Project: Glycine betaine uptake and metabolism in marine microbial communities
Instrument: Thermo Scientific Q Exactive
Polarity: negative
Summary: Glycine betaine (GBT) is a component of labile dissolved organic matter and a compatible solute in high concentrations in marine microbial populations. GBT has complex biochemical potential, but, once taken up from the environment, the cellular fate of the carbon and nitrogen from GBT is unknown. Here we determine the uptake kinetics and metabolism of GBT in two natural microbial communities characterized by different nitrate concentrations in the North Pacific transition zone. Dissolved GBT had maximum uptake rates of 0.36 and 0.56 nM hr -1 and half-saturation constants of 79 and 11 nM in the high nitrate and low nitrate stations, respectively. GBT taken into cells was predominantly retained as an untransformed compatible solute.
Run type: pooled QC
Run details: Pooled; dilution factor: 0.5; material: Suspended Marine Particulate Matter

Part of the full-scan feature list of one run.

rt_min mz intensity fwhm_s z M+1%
0.97 150.0665 2.7e5 14 - -
0.97 133.0511 2.7e5 9 - -
0.97 111.0553 2.3e5 20 - -
0.97 118.0401 2.2e5 6 - -
0.97 65.9973 1.8e5 8 - -
0.97 138.0665 1.8e5 7 - -
0.97 99.0189 1.5e5 16 - -
0.97 114.0186 1.4e5 10 - -
0.97 138.0189 1.1e5 7 - -
0.98 401.8718 1.3e5 9 - -
1.00 228.1409 1.9e5 8 - -
1.01 665.7800 1.7e5 11 - -
1.01 213.0736 1.6e5 10 - -
1.01 738.7605 1.2e5 7 - -
1.05 61.9983 1.9e5 14 - -
1.08 61.0099 1.7e5 22 - -
1.08 164.0348 1.3e5 13 - -
1.11 118.0401 3.3e5 5 - -
1.11 61.0271 3.0e5 21 - -
1.11 139.9373 1.0e5 9 - -
1.13 60.9571 2.2e5 6 - -
1.13 60.9739 2.1e5 20 - -
1.13 228.1347 1.9e5 7 - -
1.19 244.8750 1.3e5 10 - -
1.19 312.9147 1.1e5 6 - -
1.20 824.7265 2.4e5 17 - -
1.22 228.1313 1.8e5 7 - -
1.22 227.2017 1.4e5 12 - -
1.22 105.9349 1.0e5 19 - -
1.22 401.8713 7.8e4 10 - -
1.24 738.7588 1.6e5 8 - -
1.25 103.0267 1.3e5 18 - -
1.28 105.0447 3.6e5 10 - -
1.28 157.0512 3.4e5 7 - -
1.32 68.0130 5.4e5 9 - -
1.32 134.0351 4.8e5 7 - -
1.32 136.0508 4.8e5 7 - -
1.32 123.0554 4.7e5 5 - -
1.32 163.0619 4.5e5 3 - -
1.32 159.0669 4.4e5 7 - -
1.32 120.0558 4.2e5 8 - -
1.32 150.0665 4.2e5 6 - -
1.32 99.0189 3.7e5 7 - -
1.32 110.0349 3.6e5 11 - -
1.32 124.0507 3.6e5 9 - -
1.32 95.0240 3.4e5 8 - -
1.32 171.0670 3.3e5 15 - -
1.32 130.0401 3.2e5 8 - -
1.32 198.0783 2.4e5 9 - -
1.32 228.1274 1.9e5 11 - -
1.32 213.0737 1.8e5 9 - -
1.32 685.7763 1.7e5 21 - -
1.32 559.8153 1.5e5 10 - -
1.33 336.3280 1.5e5 9 - -
1.33 87.0077 1.0e5 11 - -
1.35 60.9567 3.4e5 46 - -
1.35 164.0347 1.3e5 10 - -
1.37 579.8112 1.2e5 18 - -
1.38 61.0100 1.5e5 6 - -
1.40 61.0038 2.6e5 23 - -
1.40 118.0401 2.2e5 15 - -
1.41 60.9789 2.4e5 42 - -
1.41 90.9703 1.2e5 25 - -
1.43 103.9979 9.6e4 8 - -
1.46 61.0271 2.4e5 14 - -
1.46 228.1239 1.7e5 9 - -
1.46 178.9025 1.2e5 16 - -
1.49 227.2017 1.1e5 15 - -
1.53 60.8696 6.2e5 4 - -
1.53 665.7796 1.7e5 10 - -
1.54 102.0549 9.3e4 5 - -
1.56 61.0022 4.8e5 7 - -
1.56 228.1197 1.8e5 11 - -
1.56 60.9773 1.3e5 9 - -
1.61 129.0912 1.1e5 24 - -
1.62 87.0077 1.2e5 7 - -
1.65 61.0270 3.2e5 43 - -
1.67 82.0399 6.3e5 4 - -
1.67 121.0510 4.9e5 6 - -
1.67 92.0243 4.7e5 4 - -
1.67 136.0507 4.4e5 4 - -
1.67 120.0557 4.3e5 8 - -
1.67 145.0511 4.2e5 17 - -
1.67 163.0618 3.7e5 6 - -
1.67 148.0508 3.0e5 8 - -
1.67 68.0131 2.6e5 30 - -
1.67 134.0351 2.6e5 22 - -
1.67 122.0349 2.4e5 4 - -
1.67 147.0668 2.4e5 13 - -
1.67 124.0507 2.0e5 11 - -
1.67 138.0665 1.9e5 6 - -
1.67 175.0620 1.8e5 13 - -
1.67 95.0240 1.5e5 9 - -
1.67 146.0716 1.0e5 5 - -
1.69 123.0554 2.9e5 15 - -
1.69 239.1403 1.3e5 10 - -
1.69 401.3704 1.2e5 10 - -
1.70 210.0593 2.6e5 24 - -
1.70 228.1157 1.9e5 10 - -
1.70 141.0005 1.1e5 16 - -
1.70 143.9148 9.9e4 9 - -
1.72 300.9801 2.0e5 11 - -
1.72 213.0737 1.8e5 20 - -
1.72 408.8555 1.2e5 7 - -
1.73 118.0401 2.2e5 9 - -
1.73 99.0189 1.5e5 15 - -
1.73 157.0116 8.4e4 12 - -
1.75 118.9259 1.7e5 34 - -
1.75 103.9979 1.5e5 15 - -
1.76 317.1398 1.6e5 4 - -
1.76 139.9372 1.1e5 12 - -
1.78 60.9664 2.6e5 30 - -
1.78 111.0190 8.4e4 8 - -
1.81 117.0183 1.4e5 15 - -
1.81 110.0349 1.2e5 7 - -
1.81 92.0495 1.1e5 16 - -
1.83 228.1114 1.9e5 10 - -
1.83 408.8554 9.5e4 9 - -
1.84 61.0273 3.4e5 11 - -
1.84 114.0186 1.9e5 11 - -
1.84 579.8117 1.5e5 9 - -
1.86 186.0782 1.7e5 11 - -
1.86 95.0240 1.1e5 11 - -
1.89 140.9772 9.9e4 14 - -
1.89 138.0188 9.7e4 9 - -
1.91 194.9055 4.0e5 19 - -
1.92 109.9410 1.1e5 13 - -
1.92 139.9373 8.7e4 7 - -
1.94 162.9817 4.8e5 7 - -
1.94 247.1706 2.1e5 8 - -
1.94 118.9916 2.0e5 6 - -
1.94 227.2017 1.8e5 13 - -
1.94 300.9798 1.6e5 5 - -
1.94 103.9979 1.2e5 7 - -
1.94 244.9060 1.1e5 7 - -
1.94 87.0077 1.1e5 14 - -
1.95 245.9361 4.8e5 9 - -
1.95 157.0512 1.4e5 11 - -
1.97 165.9785 3.0e5 8 - -
1.97 115.0391 1.0e5 6 - -
1.99 239.0598 1.2e5 4 - -
2.00 105.9348 1.4e5 9 - -
2.00 101.0233 1.3e5 6 - -
2.02 199.1700 5.9e5 8 - -
2.02 60.9668 3.4e5 11 - -
2.04 187.1335 2.6e5 7 - -
2.05 61.0170 5.2e5 12 - -
2.05 60.9672 5.0e5 13 - -
2.05 214.0806 2.5e5 15 - -
2.07 185.1543 1.8e5 9 - -
2.07 138.0188 1.1e5 14 - -
2.07 141.0006 1.0e5 8 - -
2.08 90.9703 1.1e5 23 - -
2.10 61.0032 4.1e5 8 - -
2.10 61.0049 2.1e5 13 - -
2.10 115.0391 1.8e5 8 - -
2.10 718.7627 1.7e5 7 - -
2.12 60.8697 6.2e5 7 - -
2.12 82.0399 6.2e5 4 - -
2.12 165.0402 4.2e5 7 - -
2.12 253.1449 2.2e5 6 - -
2.13 228.1017 2.1e5 26 - -
2.13 117.0185 8.8e4 15 - -
2.15 173.1177 5.1e5 7 - -
2.18 336.3279 1.3e5 49 - -
2.20 154.0867 1.2e5 34 - -
2.20 184.0069 1.1e5 22 - -
2.20 109.9410 1.0e5 14 - -
2.21 231.9744 1.8e5 14 - -
2.23 60.9735 1.8e5 11 - -
2.25 120.0557 6.3e5 11 - -
2.25 111.0554 5.6e5 3 - -
2.25 68.0130 5.5e5 9 - -
2.25 105.0447 5.2e5 11 - -
2.25 123.0554 4.6e5 6 - -
2.25 121.0509 4.5e5 7 - -
2.25 148.0509 4.3e5 12 - -
2.25 124.0507 3.9e5 11 - -
2.25 170.0275 3.5e5 11 - -
2.25 130.0402 3.2e5 9 - -
2.25 107.0241 3.0e5 9 - -
2.25 95.0240 2.7e5 6 - -
2.25 175.0619 2.2e5 10 - -
2.26 159.1019 2.1e5 8 - -
2.26 143.9148 1.2e5 18 - -
2.28 134.8938 9.4e4 10 - -
2.30 213.9637 4.5e5 7 - -
2.30 61.0271 2.8e5 14 - -
2.31 61.0102 1.4e5 5 - -
2.36 300.9799 2.5e5 7 - -
2.39 103.9979 1.3e5 44 - -
2.39 61.0368 1.2e5 7 - -
2.39 102.0550 1.1e5 10 - -
2.40 111.0553 2.3e5 19 - -
2.40 96.0557 1.2e5 5 - -
2.42 132.0558 6.4e5 6 - -
2.42 91.0291 5.8e5 11 - -
2.42 145.0511 4.5e5 4 - -
2.42 82.0399 4.5e5 5 - -
2.42 93.0335 4.3e5 36 - -
2.42 165.9632 3.7e5 15 - -
2.42 163.0618 3.2e5 6 - -
2.42 171.0668 2.7e5 5 - -
2.42 123.0554 2.6e5 6 - -
2.42 133.0510 2.4e5 9 - -
2.42 110.0349 2.2e5 9 - -
2.42 148.0508 2.2e5 12 - -
2.42 131.0354 1.9e5 8 - -
2.42 173.0824 1.6e5 6 - -
2.42 100.0393 1.5e5 22 - -
2.44 130.0401 3.4e5 8 - -
2.44 118.0401 2.9e5 6 - -
2.44 157.0512 2.8e5 5 - -
2.44 117.0184 1.1e5 13 - -
2.45 145.0862 3.9e5 8 - -
2.45 60.9734 2.4e5 23 - -
2.45 112.9982 2.0e5 17 - -
2.45 228.0959 1.8e5 17 - -
2.45 200.0020 1.5e5 6 - -
2.45 185.1178 1.4e5 9 - -
2.45 87.0077 1.3e5 10 - -
2.47 201.0224 9.4e4 4 - -
2.47 89.0233 8.7e4 7 - -
2.48 239.1401 1.2e5 8 - -
2.50 165.9785 2.2e5 11 - -
2.50 179.0345 1.4e5 5 - -
2.52 145.0510 5.8e5 5 - -
2.52 202.1234 4.2e5 8 - -
2.52 65.0134 3.7e5 12 - -
2.52 61.9981 2.0e5 6 - -
2.52 61.0101 1.8e5 8 - -
2.52 114.0186 1.5e5 18 - -
2.52 90.9702 1.1e5 17 - -
2.53 150.0011 3.7e5 12 - -
2.53 184.0069 1.4e5 16 - -
2.55 61.0031 3.6e5 19 - -
2.55 201.1492 1.3e5 5 - -
2.55 143.9147 1.0e5 7 - -
2.55 187.0974 9.0e4 8 - -
2.56 129.0548 1.6e5 20 - -
2.56 325.1861 9.4e4 9 - -
2.58 193.0503 2.7e5 11 - -
2.58 96.0080 1.5e5 9 - -
2.59 165.0188 1.1e5 7 - -
2.61 61.0271 3.6e5 49 - -
2.61 242.1763 1.8e5 5 - -
2.62 154.0866 2.2e5 9 - -
2.62 150.0665 1.9e5 6 - -
2.62 122.0350 1.2e5 8 - -
2.64 171.1021 3.3e5 14 - -
2.64 139.0062 1.6e5 7 - -
2.64 138.0664 9.7e4 4 - -
2.67 170.0816 3.7e5 4 - -
2.67 131.0354 3.1e5 18 - -
2.67 199.0973 1.4e5 4 - -
2.67 173.0820 1.3e5 8 - -
2.69 514.3246 5.2e5 5 - -
2.69 92.0205 3.7e5 5 - -
2.69 157.0862 3.3e5 6 - -
2.69 93.0002 2.6e5 7 - -
2.69 159.1019 2.4e5 8 - -
2.69 143.0705 2.3e5 4 - -
2.70 134.8938 1.4e5 20 - -
2.70 187.0971 1.3e5 5 - -
2.70 149.0002 9.7e4 6 - -
2.72 101.0597 6.0e5 6 - -
2.72 117.9277 4.6e5 68 - -
2.72 546.8259 1.5e5 21 - -
2.72 74.9927 1.3e5 9 - -
2.72 109.9410 1.1e5 25 - -
2.73 184.0070 1.3e5 9 - -
2.75 357.0623 1.7e5 8 - -
2.77 209.0454 3.6e5 18 - -
2.77 138.0189 1.1e5 9 - -
2.78 118.0401 3.6e5 13 - -
2.78 228.0879 2.2e5 12 - -
2.78 824.7263 1.5e5 16 - -
2.78 189.0776 1.1e5 9 - -
2.80 78.9177 1.5e5 10 - -
2.81 303.9031 1.3e5 8 - -
2.81 143.9148 1.1e5 6 - -
2.83 117.0183 1.0e5 10 - -
2.86 92.0243 6.2e5 5 - -
2.86 136.0507 5.6e5 10 - -
2.86 82.0399 5.4e5 4 - -
2.86 134.0351 4.5e5 5 - -
2.86 68.0131 4.4e5 6 - -
2.86 105.0448 4.4e5 6 - -
2.86 82.0287 4.4e5 6 - -
2.86 123.0554 4.3e5 4 - -
2.86 148.0509 4.1e5 9 - -
2.86 111.0553 3.9e5 4 - -
2.86 81.0446 3.8e5 6 - -
2.86 150.0666 3.6e5 6 - -
2.86 163.0619 3.5e5 10 - -
2.86 194.9055 3.3e5 4 - -
2.86 133.0511 2.9e5 11 - -
2.86 157.0512 2.7e5 6 - -
2.86 95.0240 2.2e5 8 - -
2.86 99.0189 2.0e5 5 - -
2.86 107.0241 1.8e5 9 - -
2.86 164.0346 1.5e5 44 - -
2.86 228.0837 1.2e5 8 - -
2.86 107.9331 1.0e5 11 - -
2.86 115.0391 8.8e4 10 - -
2.86 239.1404 8.2e4 10 - -
2.87 60.9667 3.8e5 6 - -
2.87 63.9995 1.6e5 12 - -
2.87 718.7626 1.1e5 7 - -
2.89 344.8778 1.3e5 9 - -
2.89 101.0234 1.0e5 13 - -
2.90 61.0064 1.7e5 9 - -
2.90 227.2017 8.8e4 12 - -
2.92 105.9349 2.1e5 32 - -
2.94 121.0285 3.0e5 56 - -
2.94 96.9590 1.8e5 23 - -
2.95 124.9904 3.4e5 24 - -
2.97 61.0169 4.9e5 13 - -
2.97 60.9671 3.1e5 23 - -
2.97 356.8854 1.6e5 25 - -
2.98 118.9259 1.7e5 33 - -
3.03 146.9653 1.2e5 7 - -
3.06 90.9702 1.9e5 32 - -
3.08 72.0079 1.7e5 4 - -
3.13 60.9789 2.0e5 18 - -
3.13 165.0187 1.2e5 19 - -
3.13 125.8990 1.0e5 9 - -
3.16 228.0815 1.9e5 17 - -
3.16 111.0553 1.8e5 17 - -
3.17 107.9331 7.9e4 8 - -
3.19 129.0548 1.2e5 7 - -
3.20 171.1020 1.2e5 11 - -
3.22 129.0912 1.1e5 30 - -
3.22 336.3277 9.0e4 9 - -
3.24 87.0077 1.3e5 11 - -
3.24 109.9408 1.1e5 18 - -
3.24 135.0667 9.2e4 9 - -
3.27 65.0134 2.8e5 12 - -
3.27 300.9801 2.1e5 7 - -
3.27 122.0349 1.2e5 21 - -
3.30 61.0039 3.7e5 5 - -
3.30 133.0511 3.5e5 4 - -
3.30 131.0354 3.1e5 8 - -
3.30 159.0669 2.8e5 14 - -
3.30 61.0052 2.4e5 9 - -
3.30 147.0668 1.7e5 20 - -
3.30 198.0781 1.4e5 15 - -
3.30 189.0776 1.3e5 25 - -
3.35 107.0240 1.8e5 5 - -
3.36 61.0272 2.8e5 12 - -
3.40 115.0391 1.1e5 7 - -
3.43 92.0243 6.0e5 6 - -
3.43 136.0507 5.2e5 6 - -
3.43 105.0447 5.1e5 6 - -
3.43 82.0287 5.0e5 7 - -
3.43 123.0554 4.8e5 7 - -
3.43 148.0508 4.6e5 8 - -
3.43 150.0665 4.4e5 7 - -
3.43 121.0510 3.6e5 19 - -
3.43 81.0447 3.6e5 7 - -
3.43 186.0781 3.0e5 15 - -
3.43 99.0189 3.0e5 6 - -
3.43 125.0347 2.6e5 5 - -
3.43 114.0186 2.4e5 6 - -
3.43 100.0393 1.2e5 38 - -
3.44 193.0503 1.8e5 74 - -
3.44 336.3280 9.4e4 5 - -
3.46 228.0774 2.1e5 21 - -
3.46 824.7269 1.6e5 38 - -
3.46 227.2016 1.3e5 33 - -
3.47 138.0188 1.5e5 19 - -
3.49 118.9259 9.2e4 6 - -
3.51 130.0632 8.5e4 12 - -
3.52 118.0401 2.8e5 20 - -
3.54 60.8696 6.5e5 5 - -
3.54 124.0006 1.5e5 17 - -
3.54 99.9247 1.4e5 53 - -
3.54 139.9373 1.2e5 9 - -
3.56 130.0401 3.3e5 16 - -
3.56 163.0618 2.3e5 22 - -
3.56 144.0559 1.9e5 8 - -
3.59 300.9800 1.8e5 19 - -
3.59 228.0743 1.7e5 16 - -
3.62 82.0399 5.7e5 5 - -
3.62 74.0236 1.3e5 7 - -
3.65 63.9995 1.6e5 7 - -
3.65 125.8990 7.8e4 22 - -
3.67 61.0271 3.3e5 21 - -
3.69 61.0026 4.9e5 7 - -
3.70 111.0553 2.3e5 8 - -
3.70 99.0188 1.5e5 15 - -
3.70 76.9688 1.1e5 18 - -
3.72 560.8763 1.1e5 9 - -
3.73 87.0077 1.7e5 19 - -
3.73 213.0735 1.3e5 7 - -
3.75 109.9410 9.5e4 5 - -
3.77 239.1402 1.2e5 10 - -
3.77 303.9035 1.0e5 9 - -
3.78 268.9249 1.8e5 37 - -
3.83 159.0669 1.7e5 11 - -
